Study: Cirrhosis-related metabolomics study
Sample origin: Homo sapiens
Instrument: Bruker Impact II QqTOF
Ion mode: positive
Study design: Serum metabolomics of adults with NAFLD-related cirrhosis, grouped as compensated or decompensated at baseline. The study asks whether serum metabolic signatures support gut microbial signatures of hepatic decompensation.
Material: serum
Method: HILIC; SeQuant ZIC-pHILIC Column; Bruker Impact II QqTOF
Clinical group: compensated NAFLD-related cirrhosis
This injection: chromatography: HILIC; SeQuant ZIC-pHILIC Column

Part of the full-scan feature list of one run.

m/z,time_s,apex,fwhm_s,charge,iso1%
74.027,587,2.2e3,12,-,-
168.055,587,1.2e3,11,-,-
219.032,587,9.3e2,21,-,-
115.091,587,7.9e2,17,-,-
95.090,587,5.6e2,15,-,-
151.081,590,2.3e3,13,-,-
164.069,590,1.6e3,15,-,-
300.285,590,6.4e2,24,-,-
141.096,590,5.5e2,11,-,-
213.118,593,2.4e3,14,-,-
146.097,593,1.4e3,11,-,-
109.033,593,1.1e3,12,-,-
733.344,593,9.3e2,13,-,-
69.037,593,6.8e2,23,-,-
999.904,593,6.1e2,14,-,-
141.045,598,8.3e2,26,-,-
295.166,598,6.5e2,14,-,-
173.087,607,1.4e3,12,-,-
159.055,607,7.4e2,29,-,-
161.098,610,6.1e2,35,-,-
554.066,616,2.4e3,18,1,52
707.085,616,2.0e3,21,-,-
551.071,616,1.8e3,18,-,-
503.060,616,1.7e3,21,-,-
340.056,616,1.7e3,18,-,-
873.081,616,1.7e3,18,-,-
910.089,616,1.4e3,15,-,-
909.419,616,1.2e3,15,-,-
908.084,616,9.6e2,15,-,-
450.058,616,7.2e2,15,-,-
577.574,616,6.8e2,12,-,-
790.583,619,2.4e3,15,-,-
738.580,619,2.1e3,18,-,-
819.082,619,2.0e3,12,1,76
315.240,619,2.0e3,12,-,-
444.064,619,2.0e3,18,-,-
766.079,619,1.8e3,15,1,72
338.058,619,1.7e3,18,-,-
311.207,619,1.7e3,12,-,-
151.077,619,1.7e3,12,-,-
101.027,619,1.7e3,15,-,-
445.062,619,1.6e3,18,-,-
737.581,619,1.5e3,15,-,-
908.751,619,1.4e3,18,-,-
550.074,619,1.3e3,15,-,-
789.583,619,1.3e3,12,-,-
765.082,619,1.2e3,15,-,-
907.422,619,1.2e3,15,-,-
495.070,619,1.1e3,15,-,-
666.062,619,1.1e3,18,-,-
147.027,619,1.0e3,12,-,-
818.083,619,9.9e2,15,-,-
769.073,619,9.8e2,15,-,-
793.077,619,9.7e2,15,-,-
606.570,619,9.4e2,18,-,-
605.570,619,9.0e2,18,-,-
910.750,619,8.8e2,15,-,-
794.080,619,8.5e2,15,-,-
579.571,619,8.4e2,15,-,-
736.580,619,7.9e2,15,-,-
71.041,619,7.7e2,15,-,-
169.089,619,7.6e2,15,-,-
906.755,619,7.5e2,12,-,-
871.093,619,7.2e2,15,-,-
817.081,619,6.7e2,15,-,-
730.745,619,6.2e2,15,-,-
798.571,619,6.1e2,15,-,-
128.075,619,5.8e2,21,-,-
505.055,619,5.6e2,12,-,-
156.082,619,5.6e2,21,-,-
137.076,622,2.3e3,15,-,-
148.009,622,2.2e3,9,-,-
93.070,622,1.3e3,15,-,-
721.065,622,1.2e3,18,-,-
654.081,622,1.2e3,18,-,-
875.077,622,1.1e3,15,-,-
580.567,622,8.3e2,15,-,-
578.568,622,8.3e2,15,-,-
770.069,622,7.9e2,12,-,-
106.091,625,1.1e3,9,-,-
732.081,625,9.0e2,12,-,-
471.567,625,4.9e2,12,-,-
723.059,625,4.6e2,15,-,-
116.039,628,2.0e3,9,-,-
112.091,628,7.5e2,24,-,-
70.069,631,1.8e3,15,-,-
114.060,631,1.0e3,18,-,-
295.120,634,1.9e3,15,-,-
162.081,634,1.9e3,15,-,-
733.338,637,6.5e2,27,-,-
152.037,637,6.1e2,15,-,-
144.070,637,4.8e2,12,-,-
126.106,637,4.3e2,23,-,-
292.109,640,2.3e3,18,-,-
278.128,640,7.8e2,23,-,-
317.102,640,7.0e2,15,-,-
128.036,643,1.0e3,18,-,-
155.048,643,1.0e3,32,-,-
205.088,646,1.9e3,13,-,-
74.027,646,1.1e3,11,-,-
263.092,649,1.5e3,9,-,-
178.013,650,1.2e3,9,-,-
191.072,652,2.2e3,9,-,-
213.055,652,9.2e2,7,-,-
316.144,654,5.3e2,10,-,-
176.071,655,9.9e2,8,-,-
302.128,655,6.4e2,8,-,-
274.097,658,8.6e2,16,-,-
124.092,659,7.0e2,49,-,-
159.056,660,8.4e2,30,-,-
281.151,661,8.5e2,11,-,-
367.156,663,6.9e2,12,-,-
157.022,664,1.8e3,31,-,-
344.140,664,7.4e2,27,-,-
116.990,665,9.8e2,11,-,-
140.007,665,8.0e2,22,-,-
141.045,665,7.2e2,22,-,-
171.101,665,6.5e2,59,-,-
262.044,666,1.1e3,9,-,-
132.081,667,6.2e2,17,-,-
119.094,667,5.3e2,4,-,-
217.044,668,1.0e3,22,-,-
235.054,668,7.3e2,11,-,-
159.002,668,1.2e3,21,-,-
175.034,668,9.8e2,25,-,-
249.115,668,6.4e2,7,-,-
219.061,668,5.5e2,10,-,-
86.100,669,6.9e2,9,-,-
125.075,671,7.3e2,7,-,-
282.123,671,6.6e2,7,-,-
116.039,675,4.4e2,4,-,-
203.083,675,5.4e2,5,-,-
86.100,679,6.2e2,16,-,-
220.088,681,7.0e2,25,-,-
200.029,681,4.7e2,8,-,-
177.013,681,9.8e2,30,-,-
311.209,683,5.5e2,11,-,-
212.101,688,5.8e2,15,-,-
106.054,690,4.6e2,8,-,-
217.043,691,7.1e2,14,-,-
277.108,692,6.1e2,9,-,-
200.047,695,7.9e2,19,-,-
141.044,695,5.2e2,3,-,-
140.007,696,5.1e2,5,-,-
124.092,696,5.1e2,5,-,-
132.082,696,4.4e2,2,-,-
86.100,696,5.4e2,5,-,-
304.168,700,9.4e2,11,-,-
116.990,702,7.1e2,13,-,-
125.075,703,3.7e2,10,-,-
276.159,704,6.1e2,9,-,-
159.056,705,7.0e2,15,-,-
217.046,705,6.6e2,7,-,-
280.147,706,5.8e2,10,-,-
159.001,710,5.7e2,10,-,-
171.101,711,6.2e2,10,-,-
200.046,713,9.2e2,23,-,-
217.044,713,5.5e2,3,-,-
158.085,714,4.7e2,11,-,-
129.070,717,4.5e2,9,-,-
212.101,721,4.5e2,10,-,-
263.020,723,7.3e2,15,-,-
86.100,723,5.8e2,9,-,-
179.068,724,5.1e2,10,-,-
162.118,725,9.8e2,59,-,-
243.035,725,4.6e2,8,-,-
111.079,727,5.6e2,19,-,-
159.002,728,6.2e2,24,-,-
272.024,728,4.9e2,8,-,-
159.056,728,4.1e2,6,-,-
311.153,733,1.5e3,43,-,-
298.059,733,7.3e2,15,-,-
315.239,733,5.3e2,7,-,-
311.205,737,6.4e2,7,-,-
175.033,739,6.4e2,56,-,-
129.071,741,6.3e2,18,-,-
158.087,742,5.2e2,9,-,-
355.119,742,4.4e2,5,-,-
217.044,744,5.8e2,5,-,-
496.347,744,4.1e2,5,-,-
116.991,744,6.5e2,6,-,-
333.135,746,1.4e3,48,-,-
125.075,747,4.0e2,4,-,-
311.207,748,4.8e2,4,-,-
355.113,748,5.1e2,2,-,-
81.035,748,4.2e2,5,-,-
129.071,749,5.0e2,12,-,-
108.060,751,2.1e3,54,-,-
125.076,753,9.9e2,8,-,-
179.067,753,6.0e2,11,-,-
116.075,753,5.4e2,11,-,-
159.002,753,5.1e2,8,-,-
272.024,753,6.2e2,25,-,-
194.037,755,4.9e2,7,-,-
177.013,755,4.4e2,10,-,-
355.118,756,4.1e2,8,-,-
83.025,757,1.2e3,34,-,-
200.046,757,1.1e3,30,-,-
95.065,760,5.7e2,9,-,-
171.101,761,7.5e2,29,-,-
241.037,761,6.2e2,4,-,-
294.163,764,6.2e2,9,-,-
125.076,764,4.9e2,14,-,-
295.175,765,1.5e3,11,-,-
135.028,768,1.2e3,8,-,-
231.001,768,9.8e2,8,-,-
313.222,768,7.9e2,10,-,-
228.201,768,7.2e2,19,-,-
119.094,768,5.8e2,23,-,-
311.205,768,1.9e3,11,-,-
248.027,768,1.8e3,9,-,-
593.011,768,1.5e3,9,-,-
478.018,768,1.5e3,7,-,-
823.002,768,8.8e2,8,-,-
314.230,771,9.0e2,11,-,-
329.218,771,7.6e2,14,-,-
252.984,771,5.2e2,6,-,-
942.950,771,5.4e2,9,-,-
247.214,771,4.4e2,13,-,-
312.211,772,5.6e2,12,-,-
137.988,773,1.3e3,13,-,-
130.055,776,1.2e3,8,-,-
496.347,776,9.8e2,21,-,-
309.137,776,6.0e2,4,-,-
159.002,778,5.1e2,21,-,-
111.079,781,6.7e2,21,-,-
177.012,781,4.7e2,9,-,-
217.045,782,3.9e2,8,-,-
311.153,783,1.3e3,23,-,-
162.118,783,6.1e2,3,-,-
119.093,785,5.0e2,4,-,-
333.132,787,8.7e2,8,-,-
241.039,787,4.9e2,6,-,-
272.023,787,5.6e2,20,-,-
125.075,787,5.3e2,12,-,-
116.075,789,5.3e2,6,-,-
162.118,791,4.9e2,10,-,-
81.035,791,4.6e2,5,-,-
264.223,793,4.6e2,20,-,-
129.070,794,5.6e2,10,-,-
175.034,794,4.5e2,11,-,-
95.065,795,4.6e2,6,-,-
333.135,795,1.1e3,49,-,-
159.056,797,4.1e2,6,-,-
116.990,798,4.3e2,5,-,-
111.080,800,5.5e2,6,-,-
102.059,801,4.2e2,4,-,-
311.208,802,5.2e2,8,-,-
81.034,803,6.2e2,7,-,-
119.094,803,4.3e2,4,-,-
355.117,806,4.4e2,5,-,-
132.107,810,4.7e2,5,-,-
311.207,811,6.5e2,20,-,-
125.076,811,5.8e2,8,-,-
179.067,811,4.6e2,7,-,-
119.094,812,4.9e2,9,-,-
159.002,813,5.6e2,8,-,-
132.107,815,6.6e2,12,-,-
264.224,817,4.9e2,3,-,-
81.035,819,7.0e2,16,-,-
125.076,819,5.2e2,12,-,-
102.132,819,6.5e2,5,-,-
177.013,819,5.2e2,10,-,-
217.045,820,6.9e2,5,-,-
175.033,821,5.9e2,8,-,-
311.152,823,6.5e2,5,-,-
315.238,823,4.5e2,6,-,-
272.024,825,3.9e2,3,-,-
102.132,826,3.9e2,5,-,-
130.054,827,5.0e2,4,-,-
116.076,827,4.4e2,8,-,-
159.002,828,4.5e2,6,-,-
119.094,829,4.9e2,6,-,-
116.990,829,4.5e2,10,-,-
81.035,829,5.4e2,4,-,-
104.111,832,8.3e2,36,-,-
130.054,834,3.9e2,3,-,-
175.034,835,7.0e2,5,-,-
179.066,835,5.5e2,4,-,-
315.239,837,6.0e2,6,-,-
102.132,837,5.2e2,3,-,-
159.001,838,5.7e2,3,-,-
200.046,838,1.2e3,21,-,-
81.035,838,5.2e2,5,-,-
130.055,840,4.4e2,3,-,-
116.075,841,5.9e2,5,-,-
132.108,843,4.9e2,7,-,-
148.066,848,8.0e2,20,-,-
159.003,848,4.6e2,4,-,-
132.107,849,6.5e2,7,-,-
119.094,853,6.0e2,7,-,-
264.224,855,5.3e2,3,-,-
224.119,858,7.2e2,27,-,-
311.208,858,6.3e2,32,-,-
119.094,861,5.8e2,21,-,-
175.034,865,6.1e2,37,-,-
177.014,865,6.2e2,5,-,-
311.206,866,7.1e2,19,-,-
116.990,866,4.2e2,5,-,-
132.107,868,5.7e2,7,-,-
247.216,872,3.8e2,10,-,-
159.002,873,4.7e2,3,-,-
190.168,875,7.8e2,7,-,-
315.239,875,6.3e2,33,-,-
217.044,875,5.1e2,7,-,-
264.223,876,5.4e2,20,-,-
130.091,882,6.7e2,17,-,-
159.003,882,5.4e2,3,-,-
116.991,882,4.5e2,8,-,-
81.035,883,6.5e2,13,-,-
205.160,886,4.9e2,10,-,-
175.150,886,2.0e3,16,-,-
132.107,889,6.2e2,15,-,-
148.066,890,1.1e3,31,-,-
130.091,890,8.7e2,2,-,-
125.076,891,4.4e2,4,-,-
125.074,896,5.3e2,4,-,-
98.980,899,1.6e3,86,-,-
147.118,899,5.9e2,5,-,-
188.145,900,1.0e3,17,-,-
116.990,900,5.1e2,4,-,-
175.034,902,6.1e2,20,-,-
264.223,902,5.7e2,11,-,-
311.207,902,8.0e2,36,-,-
131.123,904,5.1e2,6,-,-
315.238,904,7.0e2,29,-,-
200.047,904,6.6e2,9,-,-
125.076,909,5.7e2,2,-,-
119.094,910,4.8e2,3,-,-
434.076,911,5.0e2,2,-,-
132.107,912,5.1e2,11,-,-
147.118,912,5.0e2,4,-,-
434.080,913,7.3e2,4,-,-
247.214,915,4.7e2,4,-,-
116.075,915,6.1e2,8,-,-
130.091,920,1.2e3,17,-,-
81.035,920,5.7e2,5,-,-
116.991,921,4.3e2,5,-,-
175.034,921,7.6e2,7,-,-
130.091,922,1.2e3,17,-,-
191.144,924,5.8e2,5,-,-
247.217,924,4.6e2,4,-,-
132.107,925,5.2e2,8,-,-
311.206,925,6.5e2,6,-,-
315.238,925,5.9e2,3,-,-
162.136,926,5.6e2,2,-,-
148.066,926,7.8e2,26,-,-
309.171,926,6.8e2,4,-,-
119.095,927,4.3e2,3,-,-
175.127,928,6.2e2,6,-,-
264.223,929,4.6e2,5,-,-
125.076,930,5.2e2,5,-,-
116.991,932,4.1e2,6,-,-
217.046,932,6.8e2,9,-,-
315.240,933,6.0e2,5,-,-
159.001,933,4.7e2,4,-,-
133.101,934,3.6e2,2,-,-
329.218,937,4.6e2,6,-,-
102.132,939,7.5e2,10,-,-
189.141,942,7.8e2,13,-,-
175.033,942,6.7e2,50,-,-
217.044,943,4.8e2,4,-,-
310.175,944,1.4e3,19,-,-
102.132,947,4.0e2,3,-,-
264.224,947,4.9e2,4,-,-
331.155,948,1.2e3,20,-,-
311.206,950,6.6e2,21,-,-
111.060,952,6.7e2,3,-,-
264.223,956,5.3e2,8,-,-
295.157,958,2.4e3,12,-,-
157.085,958,5.7e2,8,-,-
159.119,958,4.6e2,8,-,-
358.208,964,8.7e2,21,-,-
212.101,964,7.5e2,23,-,-
294.228,966,1.7e3,19,-,-
85.088,966,8.8e2,19,-,-
478.281,966,5.5e2,9,-,-
629.391,968,3.7e2,14,-,-
623.383,969,1.7e3,15,1,33
645.368,969,9.7e2,11,-,-
101.111,971,1.9e3,16,-,-
112.080,971,9.0e2,14,-,-
499.261,971,7.1e2,11,-,-
315.207,973,1.4e3,23,-,-
102.095,973,1.1e3,26,-,-
483.294,973,5.3e2,14,-,-
480.287,973,4.6e2,7,-,-
477.278,974,1.3e3,17,-,-
170.102,975,9.0e2,25,-,-
337.183,976,1.1e3,13,-,-
119.094,976,5.8e2,31,-,-
191.082,980,5.4e2,32,-,-
159.001,980,4.5e2,7,-,-
337.179,983,1.7e3,27,-,-
315.239,985,4.8e2,15,-,-
279.209,987,2.2e3,13,-,-
159.002,994,6.9e2,14,-,-
144.117,994,5.3e2,12,-,-
435.231,996,6.0e2,8,-,-
449.250,996,4.1e2,7,-,-
